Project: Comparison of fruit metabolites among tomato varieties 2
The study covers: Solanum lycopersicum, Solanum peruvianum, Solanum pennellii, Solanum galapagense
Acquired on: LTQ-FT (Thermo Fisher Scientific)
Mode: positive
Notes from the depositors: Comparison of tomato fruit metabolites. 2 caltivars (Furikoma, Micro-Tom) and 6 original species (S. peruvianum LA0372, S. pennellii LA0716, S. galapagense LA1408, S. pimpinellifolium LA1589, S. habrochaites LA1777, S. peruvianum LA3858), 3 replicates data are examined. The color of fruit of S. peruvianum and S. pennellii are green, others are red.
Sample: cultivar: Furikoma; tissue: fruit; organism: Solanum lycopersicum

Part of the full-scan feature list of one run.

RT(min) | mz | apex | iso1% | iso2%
16.17 | 382.029 | 1.1e4 | - | -
16.17 | 609.241 | 4.7e3 | - | -
16.24 | 249.206 | 2.7e4 | - | -
16.24 | 377.045 | 4.5e3 | - | -
16.27 | 541.280 | 1.6e4 | - | -
16.27 | 1123.676 | 1.1e4 | - | -
16.27 | 224.186 | 1.0e4 | - | -
16.27 | 207.159 | 9.0e3 | - | -
16.34 | 142.097 | 3.6e4 | - | -
16.34 | 551.351 | 9.3e3 | - | -
16.37 | 376.041 | 2.3e4 | - | -
16.37 | 1335.805 | 2.2e4 | - | -
16.37 | 199.029 | 1.0e4 | - | -
16.40 | 142.098 | 3.5e4 | - | -
16.40 | 469.353 | 1.7e4 | - | -
16.40 | 309.997 | 1.0e4 | - | -
16.42 | 607.264 | 9.5e3 | - | -
16.45 | 205.095 | 2.4e4 | - | -
16.45 | 188.071 | 2.1e4 | - | -
16.45 | 377.035 | 7.9e3 | - | -
16.54 | 143.118 | 1.2e4 | - | -
16.54 | 382.029 | 1.0e4 | - | -
16.61 | 207.159 | 1.2e4 | - | -
16.61 | 810.933 | 7.8e3 | - | -
16.64 | 239.212 | 1.3e4 | - | -
16.67 | 249.206 | 2.7e4 | - | -
16.67 | 378.027 | 1.2e4 | - | -
16.71 | 224.185 | 1.1e4 | - | -
16.74 | 469.353 | 2.2e4 | - | -
16.74 | 309.997 | 1.6e4 | - | -
16.74 | 252.217 | 1.4e4 | - | -
16.77 | 143.118 | 1.1e4 | - | -
16.81 | 541.281 | 1.4e4 | - | -
16.81 | 325.092 | 1.1e4 | - | -
16.88 | 382.029 | 1.4e4 | - | -
16.88 | 199.029 | 1.1e4 | - | -
16.88 | 1102.662 | 6.6e3 | - | -
16.88 | 236.114 | 6.2e3 | - | -
16.88 | 380.041 | 5.8e3 | - | -
16.91 | 325.149 | 2.2e4 | - | -
16.91 | 267.236 | 6.2e3 | - | -
16.91 | 610.302 | 4.5e3 | - | -
16.95 | 294.264 | 2.0e4 | - | -
16.95 | 224.186 | 1.0e4 | - | -
16.95 | 810.446 | 6.1e3 | 78 | -
16.95 | 235.129 | 4.5e3 | - | -
16.98 | 309.998 | 1.2e4 | - | -
17.01 | 142.098 | 3.6e4 | - | -
17.01 | 834.908 | 8.1e3 | - | -
17.08 | 198.185 | 1.5e4 | - | -
17.08 | 199.029 | 1.1e4 | - | -
17.08 | 376.026 | 9.7e3 | - | -
17.12 | 1146.752 | 8.3e3 | - | -
17.15 | 470.357 | 8.7e3 | - | -
17.19 | 381.035 | 1.8e4 | - | -
17.19 | 391.284 | 1.1e4 | - | -
17.19 | 195.087 | 9.7e3 | - | -
17.19 | 1120.726 | 5.8e3 | - | -
17.19 | 235.172 | 3.2e3 | - | -
17.22 | 1123.675 | 1.3e4 | - | -
17.25 | 834.407 | 6.9e3 | - | -
17.29 | 294.264 | 1.9e4 | - | -
17.29 | 344.228 | 1.4e4 | - | -
17.29 | 236.114 | 5.2e3 | - | -
17.29 | 610.302 | 4.0e3 | - | -
17.32 | 541.281 | 1.7e4 | - | -
17.32 | 207.159 | 1.1e4 | - | -
17.32 | 199.029 | 9.7e3 | - | -
17.35 | 198.185 | 1.5e4 | - | -
17.35 | 811.436 | 5.8e3 | - | -
17.38 | 224.186 | 1.2e4 | - | -
17.38 | 1101.660 | 6.3e3 | - | -
17.38 | 540.931 | 4.8e3 | - | -
17.41 | 143.118 | 1.3e4 | - | -
17.41 | 217.040 | 7.7e3 | - | -
17.41 | 1139.653 | 6.6e3 | - | -
17.45 | 811.376 | 5.9e3 | - | -
17.45 | 1102.732 | 3.9e3 | - | -
17.48 | 252.217 | 1.2e4 | - | -
17.48 | 380.041 | 5.7e3 | - | -
17.50 | 973.463 | 1.4e4 | 113 | -
17.50 | 239.212 | 1.1e4 | - | -
17.50 | 143.060 | 5.9e3 | - | -
17.53 | 612.207 | 7.8e3 | - | -
17.56 | 266.229 | 3.4e3 | - | -
17.60 | 249.206 | 3.0e4 | - | -
17.66 | 324.207 | 1.3e4 | - | -
17.66 | 295.102 | 1.1e4 | - | -
17.66 | 377.036 | 7.6e3 | - | -
17.66 | 236.178 | 3.5e3 | - | -
17.69 | 199.029 | 1.0e4 | - | -
17.73 | 406.164 | 3.7e4 | - | -
17.73 | 615.303 | 2.3e4 | - | -
17.73 | 207.159 | 1.0e4 | - | -
17.73 | 195.088 | 9.9e3 | - | -
17.73 | 540.939 | 7.9e3 | - | -
17.76 | 294.264 | 1.6e4 | - | -
17.79 | 810.934 | 9.4e3 | - | -
17.79 | 1118.687 | 4.5e3 | - | -
17.79 | 609.096 | 3.3e3 | - | -
17.79 | 394.315 | 3.2e3 | - | -
17.82 | 239.212 | 1.1e4 | - | -
17.85 | 1101.661 | 8.3e3 | - | -
17.85 | 379.043 | 4.9e3 | - | -
17.89 | 294.264 | 1.8e4 | - | -
17.89 | 382.029 | 1.3e4 | - | -
17.89 | 391.284 | 1.1e4 | - | -
17.89 | 279.159 | 3.6e3 | - | -
17.92 | 199.029 | 1.0e4 | - | -
17.92 | 469.348 | 3.7e3 | - | -
17.95 | 266.232 | 3.1e4 | - | -
17.95 | 819.414 | 7.7e3 | - | -
17.95 | 625.276 | 5.9e3 | - | -
17.98 | 469.353 | 2.6e4 | - | -
17.98 | 811.378 | 4.3e3 | - | -
18.02 | 224.186 | 1.2e4 | - | -
18.05 | 249.206 | 3.0e4 | - | -
18.05 | 376.042 | 2.7e4 | - | -
18.05 | 1146.752 | 7.1e3 | - | -
18.08 | 195.088 | 9.4e3 | - | -
18.08 | 834.407 | 6.3e3 | - | -
18.12 | 381.035 | 1.8e4 | - | -
18.12 | 610.211 | 9.7e3 | - | -
18.15 | 143.118 | 1.1e4 | - | -
18.15 | 380.042 | 5.9e3 | - | -
18.28 | 236.114 | 5.6e3 | - | -
18.32 | 1124.680 | 9.3e3 | - | -
18.32 | 551.853 | 8.2e3 | - | -
18.32 | 469.347 | 4.5e3 | - | -
18.35 | 199.029 | 1.1e4 | - | -
18.35 | 810.932 | 1.0e4 | - | -
18.35 | 810.947 | 4.4e3 | - | -
18.35 | 811.379 | 4.4e3 | - | -
18.38 | 382.029 | 1.3e4 | - | -
18.38 | 377.035 | 4.2e3 | - | -
18.45 | 143.118 | 1.0e4 | - | -
18.45 | 250.209 | 7.6e3 | - | -
18.48 | 818.913 | 1.5e4 | - | -
18.51 | 235.150 | 3.7e3 | - | -
18.55 | 224.186 | 1.4e4 | - | -
18.55 | 308.000 | 1.2e4 | - | -
18.55 | 207.159 | 1.1e4 | - | -
18.55 | 1139.649 | 9.8e3 | - | -
18.55 | 1101.661 | 9.5e3 | - | -
18.58 | 198.186 | 1.5e4 | - | -
18.58 | 541.274 | 7.9e3 | - | -
18.61 | 378.038 | 2.6e4 | - | -
18.61 | 1123.675 | 1.4e4 | - | -
18.61 | 239.212 | 1.3e4 | - | -
18.61 | 266.230 | 3.6e3 | - | -
18.65 | 1120.727 | 8.1e3 | - | -
18.68 | 810.398 | 3.4e4 | - | -
18.68 | 810.447 | 5.4e3 | - | -
18.71 | 199.029 | 1.1e4 | - | -
18.75 | 540.602 | 8.8e3 | 118 | -
18.78 | 266.232 | 3.4e4 | - | -
18.81 | 1118.721 | 2.9e4 | 71 | -
18.81 | 377.035 | 4.6e3 | - | -
18.88 | 249.206 | 2.8e4 | - | -
18.88 | 551.351 | 9.7e3 | - | -
18.98 | 1102.664 | 5.4e3 | - | -
19.01 | 810.935 | 1.0e4 | - | -
19.01 | 267.236 | 7.6e3 | - | -
19.01 | 540.937 | 6.8e3 | - | -
19.01 | 193.143 | 6.5e3 | - | -
19.04 | 210.170 | 1.1e4 | - | -
19.04 | 811.385 | 6.0e3 | - | -
19.07 | 224.186 | 1.6e4 | - | -
19.14 | 198.185 | 1.7e4 | - | -
19.14 | 143.060 | 8.0e3 | - | -
19.17 | 546.278 | 6.6e3 | - | -
19.21 | 266.233 | 3.3e4 | - | -
19.21 | 308.001 | 1.1e4 | - | -
19.24 | 249.206 | 3.3e4 | - | -
19.24 | 207.159 | 1.3e4 | - | -
19.31 | 812.420 | 1.3e4 | - | -
19.31 | 217.040 | 9.8e3 | - | -
19.34 | 143.118 | 1.6e4 | - | -
19.34 | 195.088 | 1.3e4 | - | -
19.34 | 1139.652 | 7.3e3 | - | -
19.37 | 810.900 | 2.6e4 | - | -
19.37 | 653.325 | 1.9e4 | - | -
19.37 | 380.036 | 8.7e3 | - | -
19.37 | 811.375 | 6.2e3 | - | -
19.37 | 236.186 | 5.1e3 | - | -
19.41 | 551.352 | 8.7e3 | - | -
19.41 | 1124.680 | 7.4e3 | - | -
19.41 | 1118.685 | 5.8e3 | - | -
19.41 | 609.242 | 5.6e3 | - | -
19.41 | 236.114 | 5.2e3 | - | -
19.44 | 250.209 | 4.6e3 | - | -
19.50 | 378.040 | 2.9e4 | - | -
19.50 | 199.029 | 1.2e4 | - | -
19.53 | 619.212 | 3.2e4 | - | -
19.53 | 976.518 | 3.2e4 | - | -
19.53 | 570.291 | 1.7e4 | - | -
19.53 | 239.212 | 1.4e4 | - | -
19.53 | 266.229 | 5.0e3 | - | -
19.56 | 249.206 | 3.0e4 | - | -
19.56 | 940.452 | 2.9e4 | - | -
19.56 | 555.272 | 1.0e4 | - | -
19.56 | 457.149 | 8.6e3 | - | -
19.56 | 378.045 | 7.7e3 | - | -
19.56 | 635.765 | 7.1e3 | - | -
19.66 | 198.185 | 2.0e4 | - | -
19.73 | 249.206 | 2.9e4 | - | -
19.76 | 456.187 | 2.8e4 | - | -
19.76 | 810.376 | 1.2e4 | 94 | -
19.80 | 543.288 | 2.4e4 | - | -
19.80 | 224.186 | 1.6e4 | - | -
19.80 | 540.604 | 9.1e3 | 99 | -
19.80 | 1118.687 | 7.4e3 | - | -
19.83 | 545.944 | 1.2e4 | - | -
19.86 | 382.029 | 1.4e4 | - | -
19.90 | 551.352 | 1.1e4 | - | -
19.90 | 143.101 | 6.7e3 | - | -
19.90 | 470.357 | 6.1e3 | - | -
19.90 | 609.241 | 5.0e3 | - | -
19.93 | 266.233 | 3.6e4 | - | -
19.97 | 540.621 | 7.2e3 | - | -
19.97 | 811.437 | 5.4e3 | - | -
20.00 | 533.767 | 3.4e4 | - | -
20.00 | 607.265 | 8.9e3 | - | -
20.00 | 610.211 | 5.8e3 | - | -
20.00 | 811.385 | 5.2e3 | - | -
20.06 | 143.118 | 9.0e3 | - | -
20.10 | 540.955 | 5.1e3 | - | -
20.13 | 612.154 | 3.3e4 | - | -
20.13 | 249.206 | 2.9e4 | - | -
20.13 | 534.291 | 2.0e4 | - | -
20.13 | 1495.775 | 9.5e3 | - | -
20.16 | 266.233 | 2.9e4 | - | -
20.16 | 199.029 | 1.4e4 | - | -
20.16 | 143.118 | 1.1e4 | - | -
20.19 | 202.090 | 1.8e4 | - | -
20.19 | 382.029 | 1.1e4 | - | -
20.25 | 347.170 | 2.2e4 | - | -
20.25 | 224.186 | 1.4e4 | - | -
20.25 | 810.447 | 4.6e3 | 96 | -
20.29 | 541.281 | 2.1e4 | - | -
20.29 | 143.060 | 5.3e3 | - | -
20.32 | 381.035 | 1.6e4 | - | -
20.32 | 610.302 | 4.1e3 | - | -
20.35 | 812.418 | 1.1e4 | - | -
20.35 | 609.309 | 4.3e3 | - | -
20.42 | 198.185 | 1.6e4 | - | -
20.42 | 379.043 | 6.3e3 | - | -
20.42 | 1118.687 | 5.3e3 | - | -
20.42 | 380.041 | 5.2e3 | - | -
20.42 | 378.017 | 4.1e3 | - | -
20.46 | 249.206 | 2.9e4 | - | -
20.46 | 541.281 | 1.6e4 | - | -
20.49 | 217.040 | 8.4e3 | - | -
20.52 | 381.035 | 1.8e4 | - | -
20.52 | 382.029 | 1.4e4 | - | -
20.56 | 249.206 | 3.2e4 | - | -
20.63 | 267.236 | 7.3e3 | - | -
20.63 | 810.342 | 5.0e3 | - | -
20.63 | 541.612 | 4.4e3 | - | -
20.66 | 195.088 | 1.3e4 | - | -
20.66 | 199.029 | 1.2e4 | - | -
20.66 | 252.217 | 5.7e3 | - | -
20.66 | 609.239 | 4.3e3 | - | -
20.69 | 841.350 | 3.2e4 | - | -
20.69 | 309.998 | 1.3e4 | - | -
20.72 | 294.264 | 1.4e4 | - | -
20.72 | 810.935 | 1.1e4 | - | -
20.79 | 469.354 | 2.0e4 | - | -
20.82 | 812.416 | 6.0e3 | - | -
20.86 | 810.873 | 9.9e3 | - | -
20.86 | 551.351 | 9.2e3 | - | -
20.86 | 1118.686 | 7.2e3 | - | -
20.86 | 1102.666 | 7.0e3 | - | -
20.86 | 266.229 | 3.5e3 | - | -
20.89 | 857.344 | 1.8e4 | - | -
20.89 | 142.098 | 7.7e3 | - | -
20.89 | 811.436 | 4.5e3 | - | -
20.92 | 308.000 | 1.1e4 | - | -
20.92 | 541.616 | 7.3e3 | - | -
20.95 | 394.318 | 7.1e3 | - | -
21.01 | 294.264 | 1.0e4 | - | -
21.01 | 811.376 | 5.3e3 | - | -
21.05 | 841.332 | 3.0e4 | 43 | -
21.05 | 473.202 | 2.7e4 | - | -
21.05 | 376.043 | 2.7e4 | - | -
21.05 | 551.854 | 8.7e3 | - | -
21.05 | 834.908 | 7.4e3 | - | -
21.05 | 612.207 | 7.1e3 | - | -
21.05 | 609.240 | 4.3e3 | - | -
21.08 | 249.206 | 2.8e4 | - | -
21.08 | 377.036 | 6.2e3 | - | -
21.14 | 224.186 | 1.4e4 | - | -
21.14 | 382.029 | 1.3e4 | - | -
21.14 | 1495.776 | 1.1e4 | - | -
21.14 | 271.188 | 6.5e3 | - | -
21.14 | 379.031 | 4.6e3 | - | -
21.18 | 267.236 | 5.4e3 | - | -
21.21 | 239.212 | 1.6e4 | - | -
21.24 | 381.035 | 1.7e4 | - | -
21.24 | 308.000 | 1.4e4 | - | -
21.24 | 1103.700 | 1.1e4 | - | -
21.24 | 1101.660 | 8.9e3 | - | -
21.27 | 224.185 | 1.3e4 | - | -
21.31 | 1118.721 | 3.0e4 | - | -
21.31 | 811.436 | 6.3e3 | - | -
21.31 | 1140.653 | 5.6e3 | - | -
21.31 | 811.883 | 4.3e3 | - | -
21.34 | 812.415 | 8.3e3 | - | -
21.37 | 143.118 | 1.3e4 | - | -
21.37 | 540.938 | 9.0e3 | - | -
21.37 | 1120.726 | 8.8e3 | - | -
21.37 | 380.041 | 4.6e3 | - | -
21.41 | 545.943 | 1.2e4 | 62 | -
21.41 | 541.614 | 8.3e3 | - | -
21.44 | 294.264 | 1.0e4 | - | -
21.47 | 376.041 | 2.3e4 | - | -
21.47 | 198.185 | 2.3e4 | - | -
21.47 | 199.029 | 1.2e4 | - | -
21.50 | 249.206 | 3.2e4 | - | -
21.50 | 207.159 | 1.3e4 | - | -
21.50 | 143.118 | 1.1e4 | - | -
21.50 | 610.211 | 8.4e3 | - | -
21.50 | 612.207 | 7.4e3 | - | -
21.54 | 517.133 | 2.1e4 | - | -
21.54 | 143.101 | 6.8e3 | - | -
21.57 | 224.185 | 1.3e4 | - | -
21.57 | 382.029 | 1.1e4 | - | -
21.64 | 810.948 | 4.2e3 | - | -
21.67 | 198.185 | 1.4e4 | - | -
21.67 | 239.212 | 1.3e4 | - | -
21.70 | 309.998 | 1.5e4 | - | -
21.74 | 266.232 | 3.3e4 | - | -
21.74 | 469.353 | 2.4e4 | - | -
21.77 | 1139.649 | 9.1e3 | - | -
21.77 | 540.938 | 7.7e3 | - | -
21.77 | 551.853 | 7.6e3 | - | -
21.80 | 810.397 | 3.2e4 | - | -
21.80 | 143.118 | 1.2e4 | - | -
21.83 | 207.159 | 1.0e4 | - | -
21.83 | 1495.790 | 9.1e3 | - | -
21.87 | 239.212 | 1.4e4 | - | -
21.87 | 819.414 | 8.7e3 | - | -
21.94 | 376.043 | 2.4e4 | - | -
21.97 | 1120.727 | 7.6e3 | - | -
22.04 | 376.026 | 6.6e3 | - | -
22.07 | 540.620 | 3.7e3 | - | -
22.14 | 249.206 | 2.4e4 | - | -
22.14 | 391.284 | 1.2e4 | - | -
22.14 | 294.264 | 1.1e4 | - | -
22.14 | 143.118 | 1.1e4 | - | -
22.17 | 812.419 | 9.6e3 | - | -
22.20 | 378.046 | 7.4e3 | - | -
22.20 | 267.236 | 6.5e3 | - | -
22.22 | 872.501 | 1.8e4 | - | -
22.22 | 541.612 | 4.6e3 | - | -
22.25 | 436.754 | 2.2e4 | - | -
22.25 | 198.185 | 1.6e4 | - | -
22.28 | 377.045 | 5.5e3 | - | -
22.31 | 198.185 | 1.3e4 | - | -
22.38 | 811.435 | 4.7e3 | - | -
22.41 | 777.155 | 3.7e4 | - | -
22.41 | 970.942 | 3.3e4 | - | -
22.41 | 970.691 | 2.2e4 | - | -
22.41 | 818.913 | 1.4e4 | - | -
22.41 | 308.001 | 1.4e4 | - | -
22.44 | 956.185 | 3.6e4 | - | -
22.44 | 776.755 | 2.6e4 | - | -
22.44 | 785.961 | 2.4e4 | - | -
22.44 | 765.734 | 2.1e4 | - | -
22.44 | 785.561 | 1.7e4 | - | -
22.44 | 786.162 | 1.6e4 | - | -
22.44 | 777.355 | 1.6e4 | - | -
22.44 | 810.375 | 1.4e4 | - | -
22.44 | 810.934 | 1.0e4 | - | -
22.44 | 956.410 | 9.7e3 | - | -
22.44 | 810.949 | 5.8e3 | - | -
22.47 | 266.233 | 3.6e4 | - | -
22.47 | 834.377 | 3.6e4 | - | -
22.47 | 834.178 | 1.9e4 | - | -
22.47 | 381.035 | 1.6e4 | - | -
22.47 | 540.604 | 1.4e4 | - | -
22.47 | 541.616 | 1.2e4 | - | -
22.47 | 1118.683 | 6.4e3 | - | -
22.50 | 928.166 | 2.1e4 | - | -
22.50 | 239.212 | 1.5e4 | - | -
22.50 | 812.419 | 7.7e3 | - | -
22.53 | 1495.791 | 8.9e3 | - | -
22.53 | 252.217 | 5.5e3 | - | -
22.60 | 551.351 | 1.2e4 | - | -
22.60 | 546.278 | 9.3e3 | - | -
22.64 | 199.029 | 1.2e4 | - | -
22.67 | 517.134 | 2.2e4 | - | -
22.70 | 266.232 | 3.0e4 | - | -
22.74 | 819.414 | 8.0e3 | - | -
22.77 | 607.264 | 9.2e3 | - | -
22.77 | 1139.652 | 9.1e3 | - | -
22.80 | 266.232 | 3.2e4 | - | -
22.80 | 376.041 | 2.5e4 | - | -
22.80 | 198.185 | 1.6e4 | - | -
22.80 | 1124.679 | 1.2e4 | - | -
